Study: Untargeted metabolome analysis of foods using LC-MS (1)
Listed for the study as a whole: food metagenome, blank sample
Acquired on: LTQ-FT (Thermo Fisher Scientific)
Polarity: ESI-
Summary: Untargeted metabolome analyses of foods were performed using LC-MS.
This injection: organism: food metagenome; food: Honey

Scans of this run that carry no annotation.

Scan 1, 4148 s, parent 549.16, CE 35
ABUNDANT [>33%]	503.34
LESS ABUNDANT [8-33%]	531.29	502.71
LOW ABUNDANCE [<8%]	197.17	369.46	339.48	454.51	461.05	506.65	440.79	363.32	500.38	404.89	487.60	309.31	470.59	218.08	513.16	391.61	386.86	469.51

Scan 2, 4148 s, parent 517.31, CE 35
ABUNDANT [>33%]	455.36	437.40
LOW ABUNDANCE [<8%]	499.44	471.41	395.41	438.43	456.38	473.48	377.56	419.46	441.47	421.42	393.41	397.42	469.72	457.25	411.50	500.20

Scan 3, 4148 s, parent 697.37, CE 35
ABUNDANT [>33%]	517.40
LESS ABUNDANT [8-33%]	278.94
LOW ABUNDANCE [<8%]	592.01	688.96	633.01	412.99	314.82	621.00	633.81	590.75	666.58	610.48	569.76	636.90	275.52	403.32	665.70	616.80	445.19	651.12	410.95	500.89

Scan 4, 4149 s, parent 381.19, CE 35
ABUNDANT [>33%]	319.18	337.22
LOW ABUNDANCE [<8%]	293.31	309.20	363.20	334.91	287.28	219.09

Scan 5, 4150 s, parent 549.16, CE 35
ABUNDANT [>33%]	503.19
LESS ABUNDANT [8-33%]	505.10
LOW ABUNDANCE [<8%]	487.54	519.03	311.04	323.25	531.22	335.10	299.30	461.20	251.18	491.47	517.30	383.74	413.15	460.22	468.39

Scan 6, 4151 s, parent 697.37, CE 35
ABUNDANT [>33%]	517.49
LESS ABUNDANT [8-33%]	611.15	590.84	651.32	609.29	653.35	679.56
LOW ABUNDANCE [<8%]	677.66	541.32	498.93	399.04	281.43	576.27	438.33	415.34	669.04

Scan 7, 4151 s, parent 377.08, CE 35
ABUNDANT [>33%]	359.19	341.21	179.03	161.08
LESS ABUNDANT [8-33%]	281.07	340.48	333.44	317.33	263.05	330.99	251.11	315.45	297.36	348.22	305.04	247.34	256.76	202.42
LOW ABUNDANCE [<8%]	339.36	175.16	220.21	215.01

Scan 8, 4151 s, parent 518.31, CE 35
ABUNDANT [>33%]	438.49	456.54	455.41	437.42
LESS ABUNDANT [8-33%]	500.30
LOW ABUNDANCE [<8%]	419.41	501.09	499.24	421.69	442.15	501.89	420.32	473.66	474.61	475.61	396.16	393.64	397.49	440.46	482.54	413.15	472.20

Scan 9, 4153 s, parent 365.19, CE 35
ABUNDANT [>33%]	347.27	259.29
LESS ABUNDANT [8-33%]	277.32	303.22	321.31
LOW ABUNDANCE [<8%]	305.00	346.47	323.27	267.07	269.30	319.45	337.10	275.17

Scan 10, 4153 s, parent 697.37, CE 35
ABUNDANT [>33%]	517.28
LESS ABUNDANT [8-33%]	675.81	653.56	521.25	298.31	679.25
LOW ABUNDANCE [<8%]	651.66	673.97	434.88	541.32	637.63	290.27	519.56	496.12	573.23	681.37	549.58	649.28	650.49	606.92	633.37	358.35

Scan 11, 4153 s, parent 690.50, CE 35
ABUNDANT [>33%]	643.84	600.62	654.40	593.30
LESS ABUNDANT [8-33%]	630.23	476.32	645.95	481.48	557.51	528.57	611.41	408.40	369.48	592.28	588.43	644.55	541.17	348.56
LOW ABUNDANCE [<8%]	672.26	392.31	586.20	610.79

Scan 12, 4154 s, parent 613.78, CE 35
ABUNDANT [>33%]	567.39	595.28	577.05	568.93	400.25	542.32	518.63	311.55	285.13	540.17	541.28	593.39	313.88	401.35	565.25	551.18	572.07	569.80
LESS ABUNDANT [8-33%]	494.39	492.45	433.19	434.43
